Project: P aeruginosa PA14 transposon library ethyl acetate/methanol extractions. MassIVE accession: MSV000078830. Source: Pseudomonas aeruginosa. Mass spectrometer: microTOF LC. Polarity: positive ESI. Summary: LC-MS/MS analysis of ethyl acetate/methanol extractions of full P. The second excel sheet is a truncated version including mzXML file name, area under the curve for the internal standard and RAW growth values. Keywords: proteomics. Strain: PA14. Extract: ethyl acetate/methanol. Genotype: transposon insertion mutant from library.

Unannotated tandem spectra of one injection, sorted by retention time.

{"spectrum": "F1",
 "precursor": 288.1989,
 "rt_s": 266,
 "m_z": [144.0437, 146.0585, 158.0594, 159.0672, 160.0718, 162.0538, 172.0755, 173.0810, 174.0548, 175.0614, 176.0689, 183.0673, 184.0737, 185.0805, 186.0878, 188.0694, 198.0909, 199.0952, 212.1067, 270.1835, 286.1803, 288.1964],
 "relInt": [0.02, 0.02, 0.06, 0.44, 0.07, 0.12, 0.12, 0.02, 0.02, 0.12, 0.04, 0.04, 0.18, 0.05, 0.12, 0.03, 0.19, 0.03, 0.03, 0.02, 0.26, 1.00]}

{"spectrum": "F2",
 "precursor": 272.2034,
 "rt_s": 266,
 "m_z": [159.0671, 160.0714, 168.0813, 172.0754, 173.0805, 175.0618, 184.0749, 185.0817, 186.0868, 188.0716, 198.0924, 199.0944, 270.1857, 272.2009],
 "relInt": [0.29, 0.04, 0.03, 0.15, 0.03, 0.05, 0.20, 0.11, 0.03, 0.01, 0.01, 0.01, 0.35, 1.00]}

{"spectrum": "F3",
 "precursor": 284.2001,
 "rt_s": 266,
 "m_z": [146.0590, 158.0585, 159.0657, 160.0746, 162.0526, 172.0749, 174.0527, 175.0622, 176.0685, 183.0644, 184.0751, 185.0838, 186.0561, 188.0699, 198.0902, 199.0932, 202.0836, 212.1045, 226.1207, 240.1359, 268.1711, 284.1991],
 "relInt": [0.09, 0.18, 0.46, 0.09, 0.20, 0.16, 0.13, 0.15, 0.09, 0.18, 0.86, 0.14, 0.22, 0.09, 1.00, 0.14, 0.07, 0.13, 0.14, 0.19, 0.09, 0.10]}

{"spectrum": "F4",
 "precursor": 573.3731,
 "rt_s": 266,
 "m_z": [184.1154, 232.0704, 286.1789, 287.1794, 288.1949, 289.1960, 397.2463],
 "relInt": [0.03, 0.03, 0.81, 0.14, 1.00, 0.06, 0.03]}

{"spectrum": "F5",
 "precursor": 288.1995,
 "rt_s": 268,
 "m_z": [130.0637, 146.0578, 156.0800, 158.0585, 159.0674, 160.0698, 162.0534, 172.0744, 173.0812, 175.0606, 176.0673, 183.0673, 184.0738, 185.0805, 186.0878, 188.0697, 198.0900, 199.0950, 240.1362, 270.1840, 286.1798, 288.1958],
 "relInt": [0.02, 0.02, 0.02, 0.05, 0.41, 0.05, 0.11, 0.13, 0.02, 0.10, 0.03, 0.04, 0.13, 0.05, 0.12, 0.05, 0.14, 0.03, 0.02, 0.02, 0.23, 1.00]}

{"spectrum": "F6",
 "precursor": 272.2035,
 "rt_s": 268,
 "m_z": [159.0665, 160.0711, 168.0781, 172.0751, 173.0795, 175.0619, 184.0742, 185.0806, 186.0873, 188.0702, 198.0917, 270.1843, 272.2009],
 "relInt": [0.28, 0.04, 0.03, 0.12, 0.03, 0.06, 0.28, 0.14, 0.06, 0.02, 0.01, 0.42, 1.00]}

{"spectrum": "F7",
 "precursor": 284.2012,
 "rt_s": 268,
 "m_z": [146.0585, 156.0751, 158.0581, 159.0666, 160.0730, 162.0531, 172.0736, 174.0546, 175.0601, 176.0670, 183.0665, 184.0734, 185.0829, 186.0568, 188.0700, 198.0900, 199.0972, 200.0707, 212.1053, 226.1219, 240.1369, 284.2001],
 "relInt": [0.11, 0.10, 0.23, 0.48, 0.11, 0.27, 0.33, 0.19, 0.30, 0.09, 0.25, 1.00, 0.21, 0.24, 0.14, 0.96, 0.14, 0.08, 0.18, 0.14, 0.16, 0.16]}

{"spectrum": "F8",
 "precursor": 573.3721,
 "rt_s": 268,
 "m_z": [159.0665, 173.0854, 198.0942, 244.1681, 270.1901, 274.1751, 284.2036, 285.2014, 286.1777, 287.1855, 288.1941, 289.1963, 292.1567, 298.2151, 301.1923, 307.0281],
 "relInt": [0.03, 0.04, 0.06, 0.04, 0.03, 0.04, 0.08, 0.04, 1.00, 0.16, 0.97, 0.19, 0.04, 0.06, 0.03, 0.04]}

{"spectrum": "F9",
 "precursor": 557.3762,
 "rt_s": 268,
 "m_z": [172.0722, 188.0720, 199.0676, 229.1570, 269.3166, 270.1837, 271.1884, 272.2007, 273.2034, 284.1979, 286.1793, 287.1814, 288.1956, 289.1933, 290.1989, 299.2154],
 "relInt": [0.04, 0.04, 0.04, 0.04, 0.05, 1.00, 0.13, 0.58, 0.11, 0.06, 0.75, 0.10, 0.85, 0.05, 0.05, 0.04]}

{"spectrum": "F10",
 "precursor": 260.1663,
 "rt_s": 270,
 "m_z": [86.0972, 105.0742, 133.0477, 146.0576, 147.0680, 155.1443, 160.0574, 172.0728, 174.0349, 175.0616, 176.0658, 176.9481, 186.0564, 187.0575, 188.0700, 189.0705, 192.0358, 202.0725, 203.0815, 258.1484, 260.1632],
 "relInt": [0.02, 0.01, 0.02, 0.06, 0.12, 0.02, 0.01, 0.01, 0.02, 0.38, 0.06, 0.02, 0.09, 0.01, 0.09, 0.01, 0.03, 0.02, 0.02, 0.07, 1.00]}

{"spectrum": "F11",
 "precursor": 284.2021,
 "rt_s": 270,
 "m_z": [146.0590, 158.0582, 159.0667, 160.0746, 162.0533, 171.0683, 172.0744, 173.0838, 174.0524, 175.0615, 183.0677, 184.0748, 185.0813, 186.0568, 188.0716, 196.0740, 198.0909, 199.0990, 212.1058, 226.1219, 240.1372, 284.1999],
 "relInt": [0.10, 0.18, 0.51, 0.11, 0.08, 0.06, 0.31, 0.06, 0.12, 0.21, 0.34, 0.82, 0.17, 0.21, 0.14, 0.07, 1.00, 0.08, 0.17, 0.13, 0.12, 0.45]}

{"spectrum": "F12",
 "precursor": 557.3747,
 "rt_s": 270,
 "m_z": [159.0671, 186.0904, 202.0835, 244.1790, 270.1854, 271.1861, 272.1996, 273.2069, 284.2033, 285.2167, 286.1805, 287.1785, 288.1949, 289.2011, 330.8744],
 "relInt": [0.03, 0.07, 0.03, 0.03, 1.00, 0.16, 0.76, 0.11, 0.17, 0.04, 0.61, 0.10, 0.43, 0.08, 0.03]}

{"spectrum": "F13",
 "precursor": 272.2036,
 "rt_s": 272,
 "m_z": [159.0682, 160.0719, 168.0805, 172.0760, 173.0799, 184.0761, 185.0824, 186.0885, 198.0912, 270.1868, 272.2023],
 "relInt": [0.42, 0.05, 0.04, 0.19, 0.04, 0.29, 0.14, 0.05, 0.02, 0.44, 1.00]}

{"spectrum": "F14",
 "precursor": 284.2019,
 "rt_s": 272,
 "m_z": [144.0445, 146.0617, 158.0582, 159.0668, 160.0727, 162.0532, 172.0744, 174.0556, 175.0617, 183.0666, 184.0748, 185.0827, 186.0550, 188.0704, 198.0908, 199.0966, 202.0828, 212.1059, 226.1207, 240.1361, 268.1638, 284.2035],
 "relInt": [0.07, 0.06, 0.21, 0.54, 0.13, 0.11, 0.30, 0.08, 0.41, 0.20, 0.74, 0.28, 0.42, 0.14, 1.00, 0.19, 0.15, 0.08, 0.06, 0.15, 0.08, 0.55]}

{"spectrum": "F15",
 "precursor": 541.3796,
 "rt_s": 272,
 "m_z": [270.1848, 271.1848, 272.2016, 273.2026],
 "relInt": [0.81, 0.14, 1.00, 0.23]}

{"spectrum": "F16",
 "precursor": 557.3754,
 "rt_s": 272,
 "m_z": [159.0671, 270.1861, 271.1911, 272.2014, 273.1983, 284.1953, 286.1757, 287.1783, 288.1969, 289.1950, 313.6657],
 "relInt": [0.03, 0.62, 0.10, 1.00, 0.13, 0.07, 0.17, 0.04, 0.47, 0.11, 0.04]}

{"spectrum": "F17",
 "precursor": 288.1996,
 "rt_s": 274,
 "m_z": [130.0636, 144.0439, 146.0581, 147.0652, 158.0591, 159.0673, 160.0707, 162.0531, 172.0752, 173.0780, 175.0618, 176.0645, 184.0737, 186.0873, 187.0898, 188.0683, 189.0761, 200.1020, 270.1850, 286.1804, 288.1960],
 "relInt": [0.01, 0.01, 0.01, 0.01, 0.02, 0.28, 0.03, 0.07, 0.05, 0.02, 0.12, 0.02, 0.01, 0.07, 0.01, 0.03, 0.01, 0.01, 0.01, 0.04, 1.00]}

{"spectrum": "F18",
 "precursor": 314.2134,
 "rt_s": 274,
 "m_z": [130.0609, 144.0482, 158.0632, 159.0667, 160.0737, 172.0740, 174.0595, 175.0607, 183.0689, 184.0739, 185.0769, 186.0879, 188.0714, 196.0734, 203.0899, 212.1045, 223.0707, 225.0389, 225.1127, 297.1918, 312.1918, 314.2103],
 "relInt": [0.11, 0.09, 0.27, 0.92, 0.34, 0.49, 0.10, 0.10, 0.13, 1.00, 0.43, 0.10, 0.10, 0.13, 0.10, 0.12, 0.09, 0.14, 0.16, 0.15, 0.20, 0.98]}

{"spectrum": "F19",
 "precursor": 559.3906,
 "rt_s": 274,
 "m_z": [133.0619, 172.0805, 175.0533, 180.1157, 270.1851, 272.1979, 273.2022, 281.1386, 286.1966, 288.1930, 289.1964, 300.2196, 310.0736, 326.2401],
 "relInt": [0.05, 0.03, 0.04, 0.05, 0.49, 1.00, 0.28, 0.04, 0.05, 0.88, 0.11, 0.04, 0.04, 0.03]}

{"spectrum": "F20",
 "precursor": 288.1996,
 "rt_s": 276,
 "m_z": [130.0640, 144.0432, 146.0588, 147.0670, 158.0595, 159.0673, 160.0705, 162.0533, 172.0758, 173.0790, 174.0548, 175.0617, 176.0653, 186.0873, 188.0702, 189.0748, 200.1023, 202.0820, 214.1220, 270.1847, 286.1805, 288.1964],
 "relInt": [0.01, 0.01, 0.02, 0.04, 0.02, 0.29, 0.03, 0.07, 0.07, 0.02, 0.01, 0.23, 0.04, 0.08, 0.06, 0.01, 0.01, 0.01, 0.01, 0.02, 0.05, 1.00]}

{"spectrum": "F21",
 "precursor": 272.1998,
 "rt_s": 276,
 "m_z": [130.0627, 146.0597, 147.0661, 158.0562, 159.0661, 160.0723, 168.0770, 169.0835, 172.0736, 173.0833, 174.0511, 175.0600, 184.0751, 185.0800, 186.0580, 187.0878, 188.0725, 200.0756, 201.0779, 209.0004, 270.1835, 272.1963],
 "relInt": [0.02, 0.03, 0.02, 0.04, 0.31, 0.04, 0.02, 0.03, 0.25, 0.04, 0.02, 0.10, 0.21, 0.08, 0.12, 0.02, 0.10, 0.02, 0.06, 0.02, 0.29, 1.00]}

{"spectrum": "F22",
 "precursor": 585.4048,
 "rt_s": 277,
 "m_z": [250.1606, 286.1842, 288.1916, 289.1977, 296.1961, 298.2140, 299.2232, 300.1958],
 "relInt": [0.04, 0.03, 0.45, 0.06, 0.03, 1.00, 0.17, 0.04]}

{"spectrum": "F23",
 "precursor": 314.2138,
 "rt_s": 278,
 "m_z": [158.0605, 159.0665, 160.0715, 162.0589, 172.0755, 173.0772, 174.0557, 175.0625, 176.0631, 183.0710, 184.0749, 185.0830, 188.0689, 189.0765, 196.0770, 198.0919, 202.0858, 210.0963, 217.1024, 296.2030, 312.1958, 314.2109],
 "relInt": [0.13, 0.74, 0.20, 0.10, 0.26, 0.10, 0.07, 0.23, 0.10, 0.09, 0.34, 0.08, 0.10, 0.06, 0.08, 0.10, 0.10, 0.09, 0.06, 0.18, 0.08, 1.00]}

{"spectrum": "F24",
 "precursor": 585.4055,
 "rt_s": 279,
 "m_z": [175.0533, 184.0810, 196.0752, 270.1856, 275.1007, 282.1870, 286.1736, 288.1971, 289.1982, 290.2098, 291.1118, 296.1940, 297.2011, 298.2143, 299.2153, 300.1956, 301.1924, 305.1880, 314.2184],
 "relInt": [0.05, 0.03, 0.04, 0.04, 0.03, 0.05, 0.04, 0.31, 0.10, 0.03, 0.03, 0.19, 0.05, 1.00, 0.20, 0.05, 0.03, 0.04, 0.04]}

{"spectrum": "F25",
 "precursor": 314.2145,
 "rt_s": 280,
 "m_z": [146.0568, 158.0592, 159.0676, 160.0720, 162.0538, 172.0757, 173.0800, 174.0544, 175.0635, 176.0708, 183.0674, 184.0743, 185.0796, 186.0872, 188.0714, 196.0741, 198.0926, 210.0920, 216.1007, 296.1985, 312.1987, 314.2134],
 "relInt": [0.06, 0.23, 0.76, 0.19, 0.12, 0.38, 0.08, 0.09, 0.15, 0.13, 0.07, 0.30, 0.07, 0.09, 0.08, 0.06, 0.10, 0.08, 0.11, 0.08, 0.07, 1.00]}

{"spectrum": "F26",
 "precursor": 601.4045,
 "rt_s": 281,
 "m_z": [132.0421, 160.0685, 172.0725, 184.1592, 288.1935, 296.1945, 310.1753, 312.1901, 314.2100, 315.2139, 316.2175, 331.1406, 347.1868, 358.3445, 371.1754],
 "relInt": [0.04, 0.03, 0.06, 0.04, 0.31, 0.10, 0.03, 0.12, 1.00, 0.26, 0.03, 0.03, 0.05, 0.04, 0.03]}

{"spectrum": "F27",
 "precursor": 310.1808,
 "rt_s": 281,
 "m_z": [158.0608, 159.0687, 160.0704, 162.0529, 172.0776, 174.0545, 175.0593, 176.0671, 183.0719, 184.0755, 185.0773, 186.0788, 188.0723, 195.0683, 196.0754, 198.0897, 199.1024, 212.1095, 214.0812, 228.0973, 285.9693, 295.7748],
 "relInt": [0.13, 0.18, 0.09, 0.13, 0.24, 0.14, 0.07, 0.08, 0.08, 1.00, 0.30, 0.08, 0.16, 0.07, 0.16, 0.12, 0.09, 0.21, 0.08, 0.09, 0.11, 0.10]}

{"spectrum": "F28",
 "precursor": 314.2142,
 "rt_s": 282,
 "m_z": [146.0565, 158.0590, 159.0662, 160.0705, 162.0527, 172.0754, 173.0773, 174.0591, 175.0632, 183.0697, 184.0739, 185.0812, 186.0904, 188.0715, 198.0921, 200.1030, 202.0864, 210.0929, 212.1020, 216.0992, 296.2023, 314.2117],
 "relInt": [0.07, 0.19, 0.52, 0.12, 0.11, 0.32, 0.05, 0.07, 0.15, 0.05, 0.33, 0.10, 0.08, 0.16, 0.11, 0.05, 0.06, 0.07, 0.08, 0.08, 0.11, 1.00]}

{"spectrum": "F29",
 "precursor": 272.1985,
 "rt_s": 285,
 "m_z": [156.1858, 159.0681, 172.0752, 175.0593, 184.0757, 185.0799, 186.0584, 188.0636, 189.0749, 198.0945, 211.1349, 270.1859, 270.3223, 272.1997],
 "relInt": [0.05, 0.29, 0.51, 0.22, 0.44, 0.22, 0.09, 0.05, 0.08, 0.05, 0.07, 0.52, 0.06, 1.00]}

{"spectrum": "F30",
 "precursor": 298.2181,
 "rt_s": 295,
 "m_z": [105.0414, 131.0625, 154.0663, 158.0573, 159.0665, 168.0810, 171.0661, 172.0740, 173.0729, 174.0530, 177.0412, 183.0583, 184.0761, 185.0806, 186.0910, 196.0757, 198.0891, 199.1032, 210.0872, 213.1218, 296.1971, 298.2162],
 "relInt": [0.02, 0.02, 0.02, 0.06, 0.38, 0.05, 0.04, 0.23, 0.02, 0.05, 0.02, 0.04, 0.41, 0.20, 0.04, 0.03, 0.03, 0.03, 0.08, 0.02, 0.12, 1.00]}

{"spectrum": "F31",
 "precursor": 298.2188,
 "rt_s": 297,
 "m_z": [130.0646, 154.0661, 158.0571, 159.0678, 160.0725, 168.0798, 172.0737, 173.0800, 183.0661, 184.0741, 185.0807, 186.0866, 187.0900, 197.0840, 198.0938, 200.1036, 210.0927, 211.1037, 214.1278, 237.8945, 296.1970, 298.2175],
 "relInt": [0.03, 0.01, 0.01, 0.26, 0.04, 0.05, 0.13, 0.04, 0.02, 0.35, 0.17, 0.11, 0.02, 0.03, 0.02, 0.02, 0.03, 0.01, 0.01, 0.01, 0.09, 1.00]}

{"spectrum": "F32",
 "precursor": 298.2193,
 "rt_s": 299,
 "m_z": [158.0598, 159.0673, 160.0762, 168.0822, 172.0745, 173.0829, 184.0737, 185.0811, 186.0871, 198.0899, 210.0894, 211.0958, 212.1126, 296.1983, 298.2173],
 "relInt": [0.01, 0.25, 0.04, 0.03, 0.22, 0.03, 0.39, 0.18, 0.06, 0.04, 0.02, 0.01, 0.01, 0.03, 1.00]}

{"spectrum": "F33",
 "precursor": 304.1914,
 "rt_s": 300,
 "m_z": [80.0560, 141.0608, 158.0552, 159.0650, 160.0723, 161.0746, 172.0714, 173.0810, 174.0598, 175.0618, 176.0657, 178.0430, 185.0857, 186.0843, 188.0760, 202.0812, 245.1054, 259.1525, 286.1922, 287.1774, 301.2341, 302.2220],
 "relInt": [0.06, 0.06, 0.06, 0.25, 0.41, 0.09, 0.07, 0.14, 0.06, 0.44, 0.11, 0.07, 0.06, 0.07, 0.06, 0.09, 0.06, 0.06, 0.08, 0.07, 1.00, 0.67]}

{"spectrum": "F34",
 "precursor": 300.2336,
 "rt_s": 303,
 "m_z": [159.0671, 168.0796, 172.0739, 173.0792, 184.0743, 185.0813, 186.0900, 298.2160, 300.2315],
 "relInt": [0.24, 0.05, 0.13, 0.04, 0.22, 0.10, 0.05, 0.66, 1.00]}

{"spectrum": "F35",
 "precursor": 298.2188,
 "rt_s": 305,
 "m_z": [145.0490, 159.0671, 160.0706, 168.0802, 172.0742, 173.0805, 184.0753, 185.0805, 186.0887, 198.0907, 298.2164],
 "relInt": [0.01, 0.28, 0.03, 0.03, 0.26, 0.03, 0.37, 0.20, 0.07, 0.04, 1.00]}

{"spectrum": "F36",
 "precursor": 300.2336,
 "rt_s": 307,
 "m_z": [159.0673, 160.0706, 168.0808, 172.0749, 173.0805, 184.0755, 185.0826, 186.0889, 198.0904, 298.2170, 300.2327],
 "relInt": [0.22, 0.03, 0.02, 0.15, 0.04, 0.19, 0.10, 0.05, 0.03, 0.58, 1.00]}

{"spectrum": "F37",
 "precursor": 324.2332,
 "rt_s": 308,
 "m_z": [79.0500, 128.0590, 146.0558, 158.0616, 159.0683, 160.0769, 172.0758, 184.0745, 185.0819, 186.0932, 191.0036, 196.0759, 198.0903, 199.0981, 200.1039, 210.0900, 211.0982, 212.0254, 212.1086, 224.1050, 285.2264, 324.2321],
 "relInt": [0.04, 0.04, 0.07, 0.04, 0.16, 0.12, 0.37, 0.32, 0.20, 0.11, 0.04, 0.04, 0.23, 0.14, 0.04, 0.07, 0.04, 0.06, 0.04, 0.04, 0.04, 1.00]}

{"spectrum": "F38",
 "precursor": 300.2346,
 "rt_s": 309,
 "m_z": [159.0677, 160.0703, 168.0822, 172.0749, 173.0794, 184.0748, 185.0824, 186.0874, 198.0952, 214.1192, 298.2167, 300.2323],
 "relInt": [0.22, 0.04, 0.02, 0.14, 0.05, 0.07, 0.03, 0.01, 0.01, 0.01, 0.17, 1.00]}

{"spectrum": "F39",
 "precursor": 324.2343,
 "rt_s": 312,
 "m_z": [95.0853, 98.9779, 120.0402, 145.0521, 159.0681, 160.0748, 168.0828, 172.0762, 173.0855, 183.0627, 184.0743, 185.0733, 186.0887, 187.0950, 198.0899, 199.0958, 209.0842, 212.1016, 214.1238, 224.1089, 226.1189, 324.2301],
 "relInt": [0.03, 0.03, 0.03, 0.03, 0.20, 0.11, 0.04, 0.43, 0.25, 0.06, 0.43, 0.09, 0.14, 0.06, 0.33, 0.08, 0.03, 0.03, 0.05, 0.08, 0.04, 1.00]}

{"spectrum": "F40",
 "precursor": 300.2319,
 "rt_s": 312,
 "m_z": [158.1921, 159.0661, 170.0387, 170.9709, 172.0742, 173.1031, 175.0624, 184.0775, 185.1069, 186.0937, 188.0640, 189.0443, 199.0955, 202.0836, 216.0635, 217.0672, 238.1213, 298.2168],
 "relInt": [0.16, 0.81, 0.18, 0.10, 0.17, 0.16, 0.16, 0.28, 0.17, 0.16, 0.13, 0.16, 0.14, 0.12, 0.16, 0.13, 0.17, 1.00]}

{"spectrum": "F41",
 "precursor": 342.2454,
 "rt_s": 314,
 "m_z": [146.0635, 153.1264, 158.0584, 159.0646, 160.0736, 172.0767, 175.0624, 176.0674, 183.0713, 184.0760, 185.0811, 186.0807, 188.0710, 198.0908, 200.0987, 214.0870, 225.1327, 301.1454, 304.7328, 322.2127, 340.2288, 342.2439],
 "relInt": [0.14, 0.07, 0.30, 0.42, 0.27, 0.16, 0.12, 0.07, 0.13, 0.19, 0.08, 0.23, 0.10, 0.21, 0.11, 0.15, 0.08, 0.10, 0.07, 0.08, 0.29, 1.00]}

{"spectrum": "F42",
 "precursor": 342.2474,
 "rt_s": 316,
 "m_z": [130.0648, 158.0607, 159.0666, 171.1292, 172.0788, 175.0623, 184.0743, 188.0819, 197.0768, 198.0875, 211.0890, 216.1063, 226.1188, 238.1077, 240.2308, 242.1611, 252.1429, 266.1573, 312.2223, 324.2347, 340.2241, 342.2428],
 "relInt": [0.11, 0.08, 0.35, 0.07, 0.26, 0.11, 0.23, 0.07, 0.08, 0.17, 0.08, 0.08, 0.08, 0.07, 0.11, 0.09, 0.08, 0.13, 0.08, 0.09, 0.55, 1.00]}

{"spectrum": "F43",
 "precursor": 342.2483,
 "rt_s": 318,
 "m_z": [130.0647, 158.0556, 159.0660, 160.0719, 162.0500, 172.0740, 173.0795, 174.0516, 175.0589, 184.0731, 185.0816, 186.0770, 188.0752, 196.0744, 200.1093, 202.0833, 214.1169, 225.1133, 258.1484, 324.2262, 340.2213, 342.2439],
 "relInt": [0.04, 0.03, 0.24, 0.07, 0.08, 0.14, 0.03, 0.03, 0.06, 0.08, 0.03, 0.04, 0.05, 0.05, 0.07, 0.03, 0.03, 0.04, 0.03, 0.06, 0.11, 1.00]}

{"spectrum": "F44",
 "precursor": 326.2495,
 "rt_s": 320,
 "m_z": [90.0386, 109.0973, 120.0446, 145.0437, 159.0683, 160.0732, 172.0754, 173.0790, 174.0977, 175.0535, 184.0745, 185.0899, 186.0940, 187.0945, 190.0287, 196.0665, 198.0900, 199.0947, 214.1134, 225.1226, 324.2323, 326.2463],
 "relInt": [0.02, 0.02, 0.02, 0.02, 0.28, 0.03, 0.25, 0.10, 0.02, 0.03, 0.15, 0.04, 0.02, 0.02, 0.04, 0.02, 0.10, 0.05, 0.03, 0.02, 0.18, 1.00]}

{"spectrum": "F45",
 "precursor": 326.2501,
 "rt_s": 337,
 "m_z": [120.0557, 145.0556, 158.1033, 159.0689, 160.0731, 172.0700, 173.0855, 184.0718, 185.0889, 186.0843, 190.0441, 191.0295, 255.1503, 289.1359, 320.0451, 324.2285, 326.2484],
 "relInt": [0.06, 0.10, 0.04, 0.21, 0.10, 0.21, 0.05, 0.44, 0.13, 0.07, 0.05, 0.06, 0.06, 0.05, 0.06, 0.05, 1.00]}

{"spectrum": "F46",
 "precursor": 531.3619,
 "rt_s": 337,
 "m_z": [109.1011, 111.0768, 112.1138, 135.1180, 137.1343, 138.1238, 153.1275, 155.1396, 161.1307, 163.1446, 164.1553, 171.1378, 173.0939, 179.1407, 181.1634, 199.1640, 200.1755, 223.1375, 270.1895, 288.2153, 329.1365, 511.3419],
 "relInt": [0.13, 0.12, 0.12, 0.51, 0.16, 0.11, 1.00, 0.15, 0.38, 0.37, 0.21, 0.68, 0.12, 0.21, 0.26, 0.40, 0.24, 0.11, 0.18, 0.13, 0.11, 0.15]}

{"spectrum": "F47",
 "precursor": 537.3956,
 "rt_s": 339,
 "m_z": [97.0635, 125.0901, 135.1142, 136.1188, 143.1125, 153.1262, 164.1507, 171.1320, 181.1556, 182.1565, 183.1659, 199.1688, 200.1669, 233.1212, 270.1967, 307.1071, 340.3207, 369.0787, 370.2062, 464.4221, 498.2989, 537.3900],
 "relInt": [0.11, 0.10, 0.10, 0.09, 0.08, 0.23, 0.11, 0.10, 0.22, 0.08, 0.16, 0.24, 0.12, 0.08, 0.09, 0.09, 0.18, 0.11, 0.09, 0.08, 0.08, 1.00]}

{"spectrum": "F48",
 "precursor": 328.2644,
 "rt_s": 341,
 "m_z": [116.0694, 139.1145, 159.0654, 160.0751, 162.1201, 168.0824, 172.0731, 173.0940, 174.0766, 184.0743, 185.0895, 186.0921, 198.0881, 203.0211, 213.0379, 214.1278, 221.1047, 229.1670, 255.1561, 310.3436, 326.2439, 328.2612],
 "relInt": [0.04, 0.03, 0.26, 0.08, 0.03, 0.03, 0.24, 0.05, 0.04, 0.20, 0.05, 0.09, 0.03, 0.05, 0.04, 0.03, 0.04, 0.03, 0.03, 0.04, 0.61, 1.00]}

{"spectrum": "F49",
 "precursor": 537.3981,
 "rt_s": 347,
 "m_z": [69.0671, 81.0687, 93.0636, 97.0641, 111.0863, 135.1152, 136.1162, 153.1276, 157.1227, 163.1492, 164.1437, 171.1391, 172.1453, 181.1608, 182.1622, 183.1697, 199.1692, 200.1773, 251.0492, 346.2611, 498.2822, 537.3917],
 "relInt": [0.10, 0.08, 0.13, 0.09, 0.10, 0.25, 0.09, 0.68, 0.10, 0.19, 0.15, 0.17, 0.20, 0.38, 0.28, 0.08, 0.32, 0.13, 0.08, 0.09, 0.10, 1.00]}

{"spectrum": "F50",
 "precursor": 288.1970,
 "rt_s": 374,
 "m_z": [110.0647, 118.0554, 143.0816, 146.0595, 158.1032, 159.0665, 160.0730, 171.0619, 174.0520, 175.0620, 176.0648, 184.0665, 186.0571, 187.0593, 188.0705, 189.0720, 198.0935, 200.0672, 201.0720, 209.1203, 240.0719, 286.1750],
 "relInt": [0.07, 0.06, 0.06, 0.14, 0.06, 0.07, 0.06, 0.07, 0.09, 0.23, 0.16, 0.06, 0.39, 0.06, 0.18, 0.12, 0.07, 0.10, 0.09, 0.06, 0.06, 1.00]}

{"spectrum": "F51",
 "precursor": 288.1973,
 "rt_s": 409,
 "m_z": [131.0694, 146.0528, 147.0686, 159.0583, 161.0420, 162.0466, 174.0534, 175.0607, 176.0639, 177.0660, 184.0722, 186.0522, 187.0566, 188.0663, 189.0859, 200.0670, 201.0720, 202.0782, 214.0806, 267.0616, 283.3336, 286.1783],
 "relInt": [0.09, 0.15, 0.15, 0.06, 0.07, 0.07, 0.18, 0.87, 0.11, 0.10, 0.06, 0.85, 0.12, 0.39, 0.14, 0.11, 0.16, 0.08, 0.10, 0.06, 0.06, 1.00]}

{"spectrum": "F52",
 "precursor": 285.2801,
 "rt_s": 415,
 "m_z": [105.0549, 144.0831, 146.0622, 148.0892, 159.0625, 172.0732, 174.0546, 175.0619, 176.0763, 184.0822, 186.0551, 187.0566, 188.0780, 198.0846, 199.0959, 200.0747, 201.0731, 202.0807, 214.0863, 224.7412, 245.1667, 270.1872],
 "relInt": [0.06, 0.09, 0.13, 0.09, 0.07, 0.16, 0.10, 0.62, 0.06, 0.07, 1.00, 0.07, 0.07, 0.08, 0.07, 0.08, 0.18, 0.08, 0.07, 0.06, 0.08, 0.06]}

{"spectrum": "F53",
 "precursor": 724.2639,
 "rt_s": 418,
 "m_z": [226.9494, 229.0820, 242.2023, 333.0348, 351.0710, 359.0545, 415.1035, 416.1068, 549.2202, 611.1951, 627.1641, 628.1835, 643.2803, 667.2022, 668.2484, 669.2034, 683.2374, 684.2422, 685.2316, 685.4352, 686.2524, 721.3696],
 "relInt": [0.05, 0.05, 0.06, 0.05, 0.05, 0.07, 0.07, 0.06, 0.06, 0.07, 0.07, 0.06, 0.07, 0.06, 0.09, 0.12, 1.00, 0.27, 0.53, 0.08, 0.20, 0.09]}

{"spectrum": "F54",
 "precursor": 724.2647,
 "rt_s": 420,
 "m_z": [226.9541, 279.1168, 359.0509, 361.0642, 367.0812, 395.0164, 415.1044, 435.1065, 533.1720, 627.1721, 651.1596, 665.1575, 667.1995, 669.2100, 683.2359, 684.2367, 685.2305, 685.4238, 686.2376, 686.4409],
 "relInt": [0.03, 0.04, 0.08, 0.03, 0.03, 0.04, 0.05, 0.03, 0.03, 0.06, 0.05, 0.03, 0.14, 0.06, 1.00, 0.34, 0.37, 0.04, 0.21, 0.03]}

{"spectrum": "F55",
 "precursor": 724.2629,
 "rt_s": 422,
 "m_z": [95.0853, 279.1552, 286.1769, 287.1891, 315.0219, 333.0345, 359.0415, 369.2627, 376.2529, 381.0630, 439.1299, 619.2548, 643.2443, 667.2043, 683.2286, 684.2314, 685.2285, 685.4548, 686.2318, 686.4689, 702.1011, 722.4638],
 "relInt": [0.08, 0.11, 0.10, 0.09, 0.07, 0.13, 0.07, 0.08, 0.07, 0.07, 0.08, 0.07, 0.07, 0.08, 1.00, 0.32, 0.24, 0.09, 0.09, 0.07, 0.08, 0.10]}

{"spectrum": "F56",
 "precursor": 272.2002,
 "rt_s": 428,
 "m_z": [93.0574, 146.0555, 147.0664, 159.0679, 175.0614, 184.0719, 185.0845, 186.0485, 188.0723, 200.1126, 204.0543, 244.1188, 247.9983, 260.1389, 270.1811, 270.3284, 272.2007],
 "relInt": [0.09, 0.08, 0.06, 0.29, 0.20, 0.33, 0.17, 0.04, 0.07, 0.08, 0.07, 0.08, 0.08, 0.06, 0.17, 0.07, 1.00]}

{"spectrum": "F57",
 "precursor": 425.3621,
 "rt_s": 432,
 "m_z": [183.1301, 260.1989, 280.3043, 407.2805, 422.3655, 423.3196, 425.3565],
 "relInt": [0.04, 0.03, 0.04, 0.03, 0.03, 0.12, 1.00]}

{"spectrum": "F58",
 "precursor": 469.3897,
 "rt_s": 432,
 "m_z": [172.1146, 202.1544, 204.0854, 220.1849, 234.0450, 268.0452, 286.0320, 288.2571, 311.2931, 312.2789, 328.3188, 346.1994, 368.3479, 369.3441, 414.3085, 466.2062, 467.1601, 467.3906],
 "relInt": [0.56, 0.13, 0.11, 0.15, 0.12, 0.10, 0.11, 0.10, 0.72, 0.07, 0.09, 0.12, 1.00, 0.35, 0.12, 0.19, 0.11, 0.09]}

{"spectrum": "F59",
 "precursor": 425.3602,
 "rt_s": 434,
 "m_z": [132.0783, 216.1841, 273.2533, 289.0378, 292.2326, 321.1021, 351.2356, 369.3712, 376.2634, 378.8768, 393.2669, 407.2873, 408.2987, 422.3036, 423.3213],
 "relInt": [0.04, 0.04, 0.03, 0.05, 0.04, 0.04, 0.05, 0.04, 0.03, 0.04, 0.04, 0.10, 0.07, 0.05, 1.00]}

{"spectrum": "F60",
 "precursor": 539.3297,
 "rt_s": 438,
 "m_z": [202.0735, 258.2192, 270.1852, 281.0421, 286.1732, 289.2005, 308.0786, 363.1741, 365.1812, 371.1620, 372.1451, 441.2144, 442.2055, 448.3254, 451.3673, 497.2821, 498.2692, 499.2932, 515.2831, 516.2748, 537.3828],
 "relInt": [0.06, 0.06, 0.08, 0.07, 0.29, 0.08, 0.08, 0.06, 0.07, 0.06, 0.11, 0.13, 0.06, 0.06, 0.11, 1.00, 0.27, 0.06, 0.04, 0.09, 0.14]}
